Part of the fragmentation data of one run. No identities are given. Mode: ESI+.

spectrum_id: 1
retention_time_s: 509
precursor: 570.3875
Mz: [87.050, 117.096, 133.093, 175.137, 188.109, 233.180, 313.202, 331.213, 353.205, 371.235, 389.256, 393.207, 437.234, 447.295, 451.253, 469.297, 505.334, 509.290, 545.369, 563.371, 567.339, 568.359]
rel_int: [28, 100, 27, 52, 25, 32, 27, 67, 27, 27, 38, 27, 24, 81, 39, 32, 57, 46, 40, 30, 49, 28]

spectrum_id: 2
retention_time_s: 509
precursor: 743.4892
Mz: [87.051, 99.086, 103.045, 115.082, 117.097, 131.075, 157.110, 157.126, 175.138, 215.151, 233.181, 313.196, 361.187, 389.253, 447.296, 477.269, 505.338, 535.313, 563.376, 651.393, 709.439, 743.487]
rel_int: [2, 2, 2, 2, 9, 2, 3, 3, 8, 2, 4, 2, 2, 2, 3, 2, 2, 3, 2, 3, 3, 100]

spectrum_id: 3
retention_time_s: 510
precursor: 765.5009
Mz: [99.087, 103.045, 117.097, 157.111, 157.129, 175.137, 186.129, 233.180, 313.202, 331.211, 389.252, 405.211, 447.294, 463.252, 505.339, 521.292, 563.377, 579.331, 637.377, 695.419, 753.462, 765.501]
rel_int: [2, 2, 7, 2, 3, 6, 3, 3, 2, 2, 2, 2, 2, 2, 2, 2, 2, 3, 3, 3, 3, 100]

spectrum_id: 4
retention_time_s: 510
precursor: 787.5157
Mz: [87.052, 99.088, 115.081, 117.097, 157.129, 158.081, 175.139, 186.129, 233.179, 331.210, 389.252, 391.197, 447.294, 449.237, 505.332, 507.278, 563.376, 565.322, 623.363, 681.403, 739.449, 787.513]
rel_int: [2, 5, 3, 9, 5, 2, 7, 5, 4, 2, 5, 2, 4, 2, 2, 3, 2, 2, 2, 3, 4, 100]

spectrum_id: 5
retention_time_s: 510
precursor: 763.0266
Mz: [99.086, 103.046, 115.083, 117.097, 157.109, 157.128, 175.138, 186.130, 233.179, 313.202, 347.170, 389.253, 447.298, 463.252, 505.334, 521.296, 563.383, 637.380, 695.418, 753.459, 759.512, 760.005]
rel_int: [21, 42, 43, 100, 29, 33, 100, 25, 43, 25, 19, 37, 41, 24, 22, 36, 22, 43, 30, 37, 40, 22]

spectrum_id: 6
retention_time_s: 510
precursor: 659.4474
Mz: [108.094, 115.082, 117.060, 117.097, 133.091, 157.126, 175.097, 175.139, 177.118, 233.181, 255.165, 313.206, 371.241, 389.213, 389.252, 447.259, 505.303, 563.338, 607.413, 621.397, 656.421, 659.440]
rel_int: [23, 33, 26, 100, 32, 39, 27, 94, 21, 23, 21, 24, 21, 39, 37, 60, 41, 33, 21, 23, 31, 23]

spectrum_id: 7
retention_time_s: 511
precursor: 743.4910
Mz: [99.087, 103.047, 115.082, 117.098, 157.110, 157.126, 175.138, 186.129, 233.179, 313.202, 361.186, 389.253, 419.226, 447.296, 477.267, 505.336, 535.309, 593.351, 594.356, 651.396, 709.437, 743.488]
rel_int: [2, 3, 1, 7, 2, 2, 5, 2, 3, 2, 2, 3, 3, 4, 2, 2, 2, 2, 1, 3, 3, 100]

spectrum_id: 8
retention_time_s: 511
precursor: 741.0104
Mz: [99.087, 103.045, 115.081, 117.097, 157.109, 157.128, 175.138, 186.130, 215.150, 233.180, 313.204, 361.187, 389.256, 419.233, 447.293, 477.267, 505.339, 535.314, 593.355, 651.398, 709.435, 737.484]
rel_int: [25, 23, 25, 100, 33, 32, 77, 42, 23, 34, 24, 22, 32, 23, 42, 26, 20, 29, 28, 24, 28, 30]

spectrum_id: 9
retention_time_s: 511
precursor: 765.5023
Mz: [99.087, 103.046, 115.081, 117.097, 157.110, 157.129, 175.139, 186.130, 233.178, 331.213, 347.171, 389.252, 405.213, 447.294, 505.337, 521.292, 579.335, 637.376, 695.419, 753.462, 754.474, 765.502]
rel_int: [2, 3, 4, 7, 2, 3, 5, 2, 4, 2, 2, 4, 2, 3, 2, 3, 2, 3, 3, 3, 2, 100]

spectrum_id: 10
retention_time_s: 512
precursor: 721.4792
Mz: [99.087, 103.047, 115.080, 117.098, 157.109, 157.130, 175.139, 186.130, 233.180, 313.204, 375.202, 389.254, 433.243, 447.296, 491.288, 505.340, 549.325, 563.380, 607.361, 665.404, 718.455, 721.476]
rel_int: [2, 2, 2, 5, 1, 2, 5, 2, 2, 2, 2, 2, 2, 3, 2, 2, 2, 1, 2, 3, 2, 100]

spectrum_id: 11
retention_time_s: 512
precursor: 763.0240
Mz: [99.087, 103.046, 115.083, 117.098, 157.129, 175.138, 186.129, 233.179, 313.203, 389.255, 405.217, 447.296, 463.252, 505.333, 579.333, 637.380, 695.423, 753.458, 759.017, 759.514, 760.015, 760.517]
rel_int: [32, 25, 38, 82, 37, 78, 28, 39, 36, 29, 33, 39, 22, 23, 27, 29, 33, 28, 33, 100, 73, 28]

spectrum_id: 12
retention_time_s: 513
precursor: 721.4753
Mz: [99.087, 103.046, 117.097, 157.108, 157.130, 161.088, 175.139, 186.130, 233.180, 313.202, 331.214, 375.202, 389.252, 433.239, 447.292, 491.285, 505.339, 549.329, 607.367, 665.407, 718.460, 721.474]
rel_int: [1, 3, 5, 1, 2, 2, 4, 2, 2, 2, 2, 2, 3, 3, 3, 3, 2, 2, 2, 3, 1, 100]

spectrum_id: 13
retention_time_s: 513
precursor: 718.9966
Mz: [99.086, 103.046, 115.081, 117.097, 157.109, 157.128, 175.138, 186.129, 215.151, 233.180, 313.204, 375.203, 389.254, 433.240, 447.295, 491.288, 505.341, 549.330, 607.363, 665.410, 692.477, 715.475]
rel_int: [29, 43, 29, 100, 30, 29, 99, 34, 27, 38, 23, 29, 25, 28, 36, 32, 21, 27, 26, 23, 26, 26]

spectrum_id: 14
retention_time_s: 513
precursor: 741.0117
Mz: [87.051, 99.087, 103.045, 115.081, 117.097, 157.109, 157.128, 175.138, 186.131, 205.112, 233.179, 389.254, 419.233, 447.294, 505.335, 535.312, 563.378, 593.353, 651.394, 709.439, 737.500, 737.998]
rel_int: [31, 42, 37, 29, 100, 30, 32, 85, 36, 22, 48, 51, 31, 34, 34, 30, 30, 28, 31, 31, 85, 30]

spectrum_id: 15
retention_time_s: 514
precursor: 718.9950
Mz: [99.087, 103.045, 117.097, 157.109, 157.128, 175.137, 186.128, 233.178, 313.202, 331.214, 375.202, 389.250, 433.243, 447.292, 491.284, 505.337, 549.325, 607.364, 665.411, 692.471, 692.969, 715.480]
rel_int: [29, 40, 100, 23, 23, 49, 24, 35, 16, 17, 23, 29, 32, 27, 32, 18, 33, 34, 20, 15, 21, 25]

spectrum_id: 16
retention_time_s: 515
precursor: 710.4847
Mz: [99.086, 103.045, 115.079, 117.097, 133.092, 157.123, 161.085, 175.138, 233.179, 299.151, 433.246, 491.285, 549.323, 607.370, 608.370, 665.411, 706.948, 707.464, 707.974, 708.130, 708.473, 708.789]
rel_int: [33, 20, 32, 45, 30, 26, 25, 53, 28, 22, 45, 36, 33, 29, 19, 38, 31, 100, 48, 23, 44, 22]

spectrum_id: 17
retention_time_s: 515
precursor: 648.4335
Mz: [99.088, 115.083, 117.097, 133.092, 157.129, 175.138, 313.203, 331.214, 371.242, 389.254, 447.297, 505.337, 506.341, 563.380, 612.413, 612.916, 613.418, 613.920, 645.074, 645.415, 645.751, 648.427]
rel_int: [5, 6, 11, 4, 5, 11, 5, 4, 4, 6, 6, 11, 4, 5, 28, 21, 7, 4, 5, 5, 4, 100]

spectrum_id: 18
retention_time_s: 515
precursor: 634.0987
Mz: [99.086, 115.080, 117.098, 133.092, 157.131, 175.139, 233.181, 255.160, 313.199, 331.205, 371.243, 389.255, 390.260, 447.294, 448.295, 505.336, 506.335, 525.289, 563.376, 564.384, 583.333, 621.417]
rel_int: [42, 21, 95, 25, 21, 54, 22, 20, 40, 35, 33, 100, 19, 86, 29, 90, 28, 20, 61, 31, 26, 47]

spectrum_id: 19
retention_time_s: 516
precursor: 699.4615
Mz: [87.051, 99.088, 115.081, 117.058, 117.097, 133.092, 157.128, 175.137, 186.129, 233.179, 331.213, 389.221, 389.251, 447.258, 447.296, 505.299, 563.345, 621.384, 670.454, 679.431, 697.417, 699.460]
rel_int: [2, 3, 2, 2, 8, 2, 4, 5, 2, 3, 2, 3, 2, 3, 2, 3, 3, 2, 3, 2, 2, 100]

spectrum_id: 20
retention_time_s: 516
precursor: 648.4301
Mz: [99.085, 115.083, 117.097, 131.076, 157.109, 157.130, 175.137, 255.162, 389.256, 390.264, 447.292, 505.339, 563.381, 591.055, 612.415, 612.918, 613.417, 613.922, 645.075, 645.417, 645.747, 648.425]
rel_int: [3, 3, 8, 5, 5, 4, 7, 3, 7, 3, 8, 6, 3, 3, 25, 17, 7, 3, 8, 12, 5, 100]

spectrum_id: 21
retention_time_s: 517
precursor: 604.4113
Mz: [87.052, 89.066, 99.086, 117.097, 133.090, 157.108, 157.127, 166.094, 175.138, 177.116, 233.179, 313.201, 331.213, 389.253, 433.260, 437.237, 447.294, 505.335, 520.828, 553.322, 563.376, 601.389]
rel_int: [29, 37, 34, 100, 69, 30, 36, 47, 67, 35, 28, 49, 57, 85, 35, 47, 67, 61, 27, 34, 67, 37]

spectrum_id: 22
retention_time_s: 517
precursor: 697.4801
Mz: [99.086, 115.081, 117.061, 117.096, 133.093, 157.128, 175.137, 177.120, 186.128, 233.179, 331.174, 331.213, 389.218, 389.251, 447.257, 447.291, 505.296, 563.339, 621.383, 670.460, 679.421, 680.432]
rel_int: [26, 24, 28, 100, 21, 22, 98, 23, 30, 31, 18, 29, 23, 42, 39, 46, 42, 39, 43, 53, 33, 18]

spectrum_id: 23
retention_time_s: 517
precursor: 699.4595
Mz: [117.061, 117.097, 133.092, 157.109, 157.126, 175.103, 175.138, 186.128, 233.179, 313.203, 389.217, 389.252, 447.261, 447.292, 505.302, 563.342, 621.386, 670.462, 670.959, 679.426, 680.428, 699.460]
rel_int: [2, 6, 1, 2, 2, 1, 3, 2, 2, 2, 3, 3, 3, 3, 3, 2, 2, 2, 2, 3, 1, 100]

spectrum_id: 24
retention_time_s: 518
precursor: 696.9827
Mz: [99.087, 115.081, 117.061, 117.097, 133.091, 157.126, 175.137, 186.127, 233.179, 313.202, 389.221, 389.251, 447.261, 447.288, 505.301, 563.348, 621.383, 670.458, 670.954, 679.426, 680.432, 693.470]
rel_int: [42, 27, 39, 100, 30, 34, 97, 36, 33, 31, 33, 41, 34, 40, 48, 31, 31, 58, 47, 40, 21, 30]

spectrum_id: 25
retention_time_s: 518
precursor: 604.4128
Mz: [115.082, 117.097, 133.091, 175.137, 177.118, 233.179, 313.200, 375.223, 389.253, 404.241, 437.236, 447.296, 448.299, 495.277, 505.339, 506.334, 520.326, 549.339, 553.317, 563.377, 601.051, 601.390]
rel_int: [22, 100, 52, 49, 27, 29, 42, 25, 65, 23, 39, 62, 22, 29, 47, 23, 28, 26, 31, 44, 45, 31]

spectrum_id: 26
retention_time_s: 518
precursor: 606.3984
Mz: [117.096, 133.091, 157.128, 175.138, 313.202, 331.211, 371.244, 389.250, 390.256, 404.244, 437.236, 447.297, 448.301, 491.808, 495.278, 505.336, 553.319, 563.375, 603.416, 604.052, 604.366, 606.397]
rel_int: [13, 6, 5, 8, 7, 4, 4, 8, 4, 4, 7, 13, 4, 4, 6, 10, 8, 4, 6, 5, 4, 100]

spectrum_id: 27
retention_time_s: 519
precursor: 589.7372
Mz: [89.066, 117.097, 133.093, 175.136, 233.178, 313.205, 331.211, 371.246, 389.255, 393.210, 429.288, 447.293, 451.250, 469.292, 505.334, 509.299, 527.327, 563.381, 567.339, 586.373, 586.724, 587.050]
rel_int: [19, 63, 21, 26, 27, 25, 44, 23, 100, 22, 20, 73, 27, 25, 27, 31, 20, 38, 31, 24, 23, 23]

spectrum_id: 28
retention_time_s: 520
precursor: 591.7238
Mz: [115.082, 117.096, 175.137, 186.130, 233.180, 255.163, 313.202, 331.206, 389.255, 390.251, 393.210, 440.269, 447.295, 469.293, 505.335, 509.302, 527.343, 556.352, 563.382, 567.339, 589.366, 591.722]
rel_int: [5, 9, 5, 3, 4, 3, 7, 4, 12, 3, 8, 6, 11, 5, 11, 4, 3, 4, 4, 8, 3, 100]

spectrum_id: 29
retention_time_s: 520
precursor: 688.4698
Mz: [99.088, 115.081, 117.060, 117.097, 157.125, 175.137, 233.179, 331.213, 389.250, 447.260, 447.293, 505.305, 563.351, 621.385, 669.434, 679.425, 680.431, 684.785, 685.109, 685.462, 685.963, 686.476]
rel_int: [32, 30, 32, 79, 25, 46, 31, 17, 29, 35, 36, 35, 28, 31, 17, 27, 16, 100, 70, 51, 28, 18]

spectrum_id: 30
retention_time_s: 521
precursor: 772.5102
Mz: [87.051, 99.086, 103.046, 117.098, 157.110, 157.128, 175.138, 186.129, 233.179, 361.186, 389.256, 419.227, 447.293, 477.271, 505.338, 535.310, 563.377, 593.351, 651.394, 709.433, 767.477, 772.508]
rel_int: [2, 3, 3, 6, 3, 3, 5, 3, 3, 2, 4, 2, 3, 2, 2, 2, 2, 3, 2, 3, 4, 100]

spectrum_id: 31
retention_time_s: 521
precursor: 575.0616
Mz: [87.050, 117.097, 175.139, 177.118, 313.200, 331.214, 349.185, 371.244, 389.250, 407.232, 447.294, 448.297, 476.295, 505.331, 505.810, 506.331, 523.310, 563.379, 563.860, 573.365, 573.403, 573.435]
rel_int: [22, 65, 65, 30, 42, 47, 48, 49, 100, 28, 97, 25, 33, 48, 22, 25, 38, 39, 22, 24, 27, 42]

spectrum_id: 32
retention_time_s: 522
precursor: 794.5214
Mz: [81.039, 99.086, 103.046, 117.096, 157.110, 175.138, 186.130, 233.178, 313.202, 347.172, 389.252, 405.213, 447.297, 463.251, 505.343, 521.298, 563.384, 579.334, 637.388, 695.416, 753.461, 794.522]
rel_int: [2, 3, 3, 7, 3, 4, 3, 3, 2, 2, 4, 3, 3, 3, 2, 2, 2, 2, 3, 3, 3, 100]

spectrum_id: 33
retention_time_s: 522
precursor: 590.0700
Mz: [115.080, 117.097, 133.092, 175.138, 177.117, 313.205, 331.216, 371.245, 389.253, 390.259, 393.212, 429.286, 447.294, 505.335, 506.344, 509.292, 563.378, 567.343, 586.376, 586.708, 587.044, 587.398]
rel_int: [24, 45, 50, 56, 42, 40, 31, 47, 63, 32, 28, 26, 100, 67, 31, 33, 36, 67, 30, 30, 37, 25]

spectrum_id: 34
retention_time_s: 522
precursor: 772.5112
Mz: [87.050, 99.087, 103.046, 117.097, 157.110, 157.126, 175.139, 186.130, 233.178, 313.201, 361.187, 389.254, 419.227, 447.294, 505.335, 535.312, 593.352, 621.417, 651.394, 709.436, 767.478, 772.508]
rel_int: [2, 3, 2, 7, 3, 2, 6, 4, 3, 2, 2, 4, 3, 4, 3, 2, 4, 2, 3, 4, 2, 100]

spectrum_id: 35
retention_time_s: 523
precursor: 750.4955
Mz: [103.046, 117.097, 157.109, 157.128, 175.138, 186.129, 233.180, 375.203, 389.252, 433.242, 447.295, 491.281, 505.337, 563.379, 607.367, 665.405, 723.453, 747.487, 747.818, 748.154, 748.487, 750.496]
rel_int: [2, 5, 2, 2, 6, 3, 2, 2, 3, 2, 3, 2, 3, 2, 2, 2, 4, 5, 7, 5, 4, 100]

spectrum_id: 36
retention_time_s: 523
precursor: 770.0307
Mz: [99.087, 103.045, 115.082, 117.097, 147.072, 157.112, 157.126, 175.138, 186.129, 233.178, 389.252, 419.226, 447.293, 477.270, 505.336, 535.309, 593.350, 651.393, 709.438, 766.520, 767.480, 768.487]
rel_int: [26, 21, 21, 100, 22, 24, 25, 68, 35, 51, 42, 33, 35, 20, 29, 30, 23, 27, 29, 35, 34, 24]

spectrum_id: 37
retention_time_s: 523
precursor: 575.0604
Mz: [87.051, 115.084, 117.097, 175.136, 233.181, 283.182, 313.199, 331.210, 349.186, 389.252, 407.224, 431.282, 447.294, 476.302, 505.330, 523.309, 563.378, 571.707, 572.040, 572.379, 573.358, 573.430]
rel_int: [42, 34, 100, 41, 45, 29, 36, 41, 37, 46, 52, 28, 92, 30, 68, 41, 65, 28, 39, 53, 36, 83]

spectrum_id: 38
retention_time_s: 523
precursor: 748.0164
Mz: [99.088, 103.046, 115.081, 117.097, 157.127, 161.086, 175.139, 233.179, 313.204, 389.253, 447.294, 491.286, 505.337, 549.329, 607.370, 665.404, 723.455, 744.492, 744.849, 745.179, 745.519, 745.855]
rel_int: [35, 39, 33, 91, 42, 30, 86, 55, 32, 40, 52, 35, 51, 30, 38, 48, 50, 35, 77, 100, 81, 40]

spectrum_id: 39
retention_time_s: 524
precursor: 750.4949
Mz: [103.045, 117.097, 157.107, 157.129, 175.138, 186.128, 233.179, 389.254, 433.241, 447.293, 491.281, 505.337, 549.328, 563.377, 607.364, 665.406, 723.449, 747.487, 747.821, 748.150, 748.490, 750.494]
rel_int: [2, 6, 3, 3, 4, 3, 2, 4, 3, 3, 2, 2, 3, 2, 3, 3, 3, 6, 7, 5, 4, 100]

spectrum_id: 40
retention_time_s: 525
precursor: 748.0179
Mz: [99.086, 103.045, 115.082, 117.097, 157.110, 157.127, 175.138, 186.131, 233.178, 389.253, 433.241, 447.292, 491.288, 549.324, 607.366, 665.405, 723.446, 724.456, 744.845, 745.182, 745.512, 745.842]
rel_int: [54, 41, 44, 100, 40, 44, 84, 35, 50, 50, 32, 51, 43, 31, 34, 34, 33, 27, 91, 96, 71, 31]

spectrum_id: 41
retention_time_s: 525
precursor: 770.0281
Mz: [87.050, 99.087, 103.045, 115.082, 117.097, 157.107, 157.128, 175.138, 186.129, 205.112, 233.179, 371.239, 389.251, 447.295, 505.335, 651.392, 709.436, 766.016, 766.517, 767.014, 767.477, 768.475]
rel_int: [19, 33, 25, 40, 100, 24, 24, 66, 24, 25, 33, 18, 22, 25, 22, 19, 29, 43, 89, 42, 28, 19]

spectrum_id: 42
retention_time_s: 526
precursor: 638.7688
Mz: [89.068, 99.088, 117.098, 133.093, 157.124, 166.096, 175.136, 177.117, 233.180, 313.201, 331.211, 371.245, 389.254, 447.291, 481.265, 505.334, 542.340, 563.378, 597.348, 607.400, 621.422, 635.415]
rel_int: [40, 49, 100, 55, 42, 42, 83, 46, 49, 55, 45, 35, 77, 86, 41, 73, 50, 65, 56, 35, 42, 39]

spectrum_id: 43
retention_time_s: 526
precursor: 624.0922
Mz: [99.086, 115.081, 117.097, 133.092, 157.127, 175.139, 177.117, 233.178, 313.200, 331.205, 389.252, 433.272, 447.296, 487.321, 495.279, 505.336, 563.373, 611.356, 620.730, 621.069, 621.414, 622.027]
rel_int: [35, 29, 83, 57, 32, 82, 38, 50, 31, 35, 76, 30, 100, 30, 31, 81, 72, 44, 60, 50, 64, 69]

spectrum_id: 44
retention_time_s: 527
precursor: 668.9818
Mz: [81.038, 87.051, 115.081, 117.097, 157.109, 175.139, 186.129, 233.180, 313.203, 331.214, 389.253, 390.257, 447.295, 448.298, 503.323, 505.334, 506.341, 561.364, 563.377, 564.379, 621.420, 622.425]
rel_int: [19, 15, 31, 100, 42, 53, 31, 49, 37, 40, 88, 16, 98, 20, 18, 85, 23, 20, 57, 20, 45, 20]

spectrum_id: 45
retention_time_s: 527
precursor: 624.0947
Mz: [99.087, 115.083, 117.097, 133.093, 144.083, 175.139, 177.118, 313.203, 331.211, 389.255, 437.237, 447.291, 448.297, 495.283, 505.336, 553.322, 563.376, 611.366, 620.736, 621.071, 621.418, 622.030]
rel_int: [51, 47, 100, 69, 42, 89, 48, 53, 42, 77, 55, 88, 40, 41, 88, 37, 78, 75, 39, 37, 75, 87]

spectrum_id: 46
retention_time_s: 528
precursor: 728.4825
Mz: [99.088, 115.082, 117.061, 117.097, 157.109, 157.127, 175.138, 186.124, 233.178, 313.200, 331.212, 389.222, 389.253, 447.292, 505.306, 505.332, 563.344, 621.386, 679.431, 699.487, 703.796, 728.483]
rel_int: [2, 3, 3, 8, 2, 2, 5, 2, 3, 2, 2, 2, 3, 3, 2, 2, 2, 2, 3, 1, 2, 100]

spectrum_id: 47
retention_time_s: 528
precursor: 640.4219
Mz: [87.051, 115.083, 117.097, 133.092, 144.082, 175.138, 233.182, 313.201, 331.213, 389.251, 447.296, 481.261, 484.299, 505.336, 539.310, 542.339, 563.377, 597.352, 621.419, 637.682, 638.718, 640.421]
rel_int: [5, 7, 13, 5, 4, 9, 5, 4, 5, 12, 10, 5, 5, 13, 5, 4, 9, 7, 6, 5, 5, 100]

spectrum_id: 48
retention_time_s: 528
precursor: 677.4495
Mz: [99.087, 117.097, 133.091, 175.137, 233.181, 389.251, 403.232, 447.294, 505.335, 519.315, 563.379, 641.434, 641.937, 642.442, 642.942, 654.762, 674.109, 674.444, 674.776, 675.105, 675.432, 677.447]
rel_int: [7, 7, 6, 12, 7, 6, 5, 6, 4, 4, 4, 24, 20, 5, 4, 4, 14, 20, 11, 5, 4, 100]

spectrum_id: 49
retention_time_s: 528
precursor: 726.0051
Mz: [99.088, 115.082, 117.097, 157.109, 157.128, 175.138, 186.128, 233.179, 313.202, 389.221, 389.253, 447.262, 505.304, 505.334, 563.345, 621.387, 679.426, 699.484, 699.980, 703.791, 722.486, 723.129]
rel_int: [30, 31, 100, 28, 32, 67, 24, 43, 22, 30, 35, 50, 24, 32, 35, 40, 38, 36, 30, 24, 34, 27]

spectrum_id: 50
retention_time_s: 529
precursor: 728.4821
Mz: [87.051, 99.087, 117.062, 117.097, 157.128, 175.138, 186.129, 233.180, 313.203, 331.214, 389.215, 389.254, 429.284, 447.261, 447.293, 505.304, 505.331, 563.346, 621.387, 679.428, 699.474, 728.482]
rel_int: [2, 2, 3, 7, 2, 4, 2, 2, 2, 2, 3, 3, 1, 3, 4, 3, 3, 3, 3, 3, 2, 100]

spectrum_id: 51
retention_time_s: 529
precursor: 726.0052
Mz: [99.088, 115.084, 117.061, 117.097, 157.110, 157.126, 175.138, 186.130, 233.179, 313.203, 331.213, 389.215, 389.252, 447.260, 447.292, 505.303, 505.335, 563.347, 621.384, 679.426, 699.478, 722.493]
rel_int: [41, 27, 42, 100, 47, 39, 73, 52, 47, 30, 25, 42, 38, 57, 50, 36, 35, 48, 36, 31, 42, 37]

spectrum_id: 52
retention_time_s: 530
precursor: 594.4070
Mz: [89.067, 99.087, 115.082, 117.097, 133.094, 157.129, 175.138, 177.116, 331.211, 349.188, 371.243, 389.253, 447.298, 448.293, 477.305, 505.334, 563.374, 581.352, 582.357, 591.389, 591.715, 592.060]
rel_int: [33, 59, 42, 96, 55, 31, 72, 34, 56, 47, 32, 100, 83, 33, 32, 68, 48, 30, 31, 68, 74, 46]

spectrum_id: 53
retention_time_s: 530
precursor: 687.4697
Mz: [87.051, 89.065, 99.087, 115.083, 117.097, 133.092, 144.083, 157.129, 175.137, 177.120, 233.178, 447.291, 623.401, 629.418, 629.750, 639.392, 681.449, 684.108, 684.440, 684.785, 684.943, 685.447]
rel_int: [25, 32, 30, 30, 100, 74, 49, 46, 54, 41, 43, 31, 25, 23, 25, 29, 24, 50, 72, 26, 30, 30]

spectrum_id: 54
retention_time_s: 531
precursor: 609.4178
Mz: [87.051, 99.086, 115.081, 117.097, 133.092, 157.127, 175.141, 233.180, 313.202, 331.210, 371.240, 389.254, 393.210, 440.273, 447.296, 448.300, 498.311, 505.337, 509.295, 563.379, 567.337, 585.376]
rel_int: [31, 28, 33, 100, 30, 30, 48, 25, 33, 38, 24, 68, 36, 24, 90, 25, 30, 76, 27, 63, 35, 24]

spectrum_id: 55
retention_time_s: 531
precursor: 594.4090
Mz: [99.088, 115.081, 117.096, 133.092, 175.139, 233.181, 313.201, 331.212, 349.185, 371.241, 389.252, 447.293, 448.296, 505.330, 506.336, 523.313, 534.335, 563.374, 581.350, 591.387, 591.714, 592.379]
rel_int: [26, 45, 98, 39, 67, 25, 58, 40, 65, 38, 100, 98, 39, 76, 23, 43, 26, 64, 35, 38, 33, 27]

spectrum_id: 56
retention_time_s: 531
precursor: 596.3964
Mz: [115.082, 117.097, 133.090, 175.139, 195.115, 313.202, 331.214, 349.191, 363.166, 371.248, 389.251, 390.258, 407.229, 429.283, 447.293, 448.302, 505.327, 563.377, 581.352, 593.374, 594.042, 596.394]
rel_int: [3, 8, 6, 8, 4, 7, 5, 4, 3, 4, 16, 6, 4, 3, 10, 3, 8, 7, 8, 4, 4, 100]

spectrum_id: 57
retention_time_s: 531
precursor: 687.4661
Mz: [89.066, 99.087, 115.081, 117.097, 133.093, 144.083, 157.128, 175.139, 177.118, 233.180, 389.252, 463.289, 563.378, 629.422, 629.759, 630.095, 681.442, 684.106, 684.439, 684.781, 685.217, 685.436]
rel_int: [23, 42, 23, 100, 68, 35, 38, 66, 39, 24, 24, 23, 25, 22, 45, 29, 30, 42, 25, 24, 31, 30]

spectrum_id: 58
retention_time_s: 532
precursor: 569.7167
Mz: [115.082, 117.097, 133.092, 157.109, 283.174, 313.204, 331.218, 333.151, 363.197, 389.251, 410.240, 421.243, 439.270, 447.297, 505.335, 563.379, 565.324, 566.709, 567.043, 567.375, 567.713, 568.058]
rel_int: [9, 18, 10, 9, 9, 11, 8, 11, 10, 24, 15, 8, 9, 20, 13, 16, 9, 92, 100, 53, 24, 8]

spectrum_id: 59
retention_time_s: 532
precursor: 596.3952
Mz: [81.038, 89.067, 99.088, 117.097, 133.093, 175.137, 331.212, 349.187, 360.215, 371.243, 389.251, 390.259, 407.229, 418.255, 447.295, 465.268, 505.328, 523.313, 534.339, 563.378, 581.351, 596.393]
rel_int: [5, 5, 5, 12, 6, 11, 9, 5, 6, 5, 15, 4, 6, 4, 16, 4, 10, 5, 4, 9, 5, 100]

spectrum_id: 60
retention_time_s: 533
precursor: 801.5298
Mz: [87.051, 99.086, 103.045, 117.097, 157.110, 157.127, 175.138, 186.128, 233.179, 331.213, 389.251, 419.230, 447.295, 477.267, 505.336, 535.309, 563.375, 593.351, 651.394, 709.434, 767.477, 801.529]
rel_int: [2, 3, 2, 6, 2, 3, 5, 3, 3, 2, 5, 4, 4, 2, 3, 2, 2, 3, 4, 3, 3, 100]

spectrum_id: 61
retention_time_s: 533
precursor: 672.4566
Mz: [89.067, 115.081, 117.097, 133.090, 175.138, 177.118, 447.293, 669.094, 669.447, 669.950, 670.099, 670.458]
rel_int: [4, 3, 5, 5, 6, 3, 3, 6, 22, 13, 3, 100]

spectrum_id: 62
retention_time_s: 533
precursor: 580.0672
Mz: [87.051, 117.098, 133.092, 175.136, 177.117, 305.164, 313.199, 331.214, 363.202, 371.244, 389.252, 390.256, 447.294, 448.303, 454.291, 479.288, 487.326, 505.334, 512.829, 523.314, 537.317, 563.379]
rel_int: [32, 89, 38, 35, 33, 36, 37, 44, 33, 21, 100, 31, 76, 24, 29, 27, 24, 49, 26, 22, 21, 44]

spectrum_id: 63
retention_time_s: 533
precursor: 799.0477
Mz: [99.087, 103.045, 117.097, 157.109, 157.127, 175.137, 186.128, 233.179, 313.203, 389.259, 419.228, 447.293, 505.334, 535.311, 563.375, 593.354, 651.394, 709.436, 767.477, 795.533, 796.524, 796.854]
rel_int: [41, 30, 100, 29, 49, 73, 35, 42, 24, 35, 40, 50, 34, 27, 30, 27, 27, 36, 32, 47, 51, 28]

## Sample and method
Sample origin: Mus musculus
Instrument: impact
Latitude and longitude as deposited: 32.84 N, 117.26 W
Treatment: uninfected control
Infection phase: post
Method: LC-MS C18 positive ESI, maXis Impact
Time: day 14 post-infection
Material: feces
Health: healthy
Extract: 50% methanol
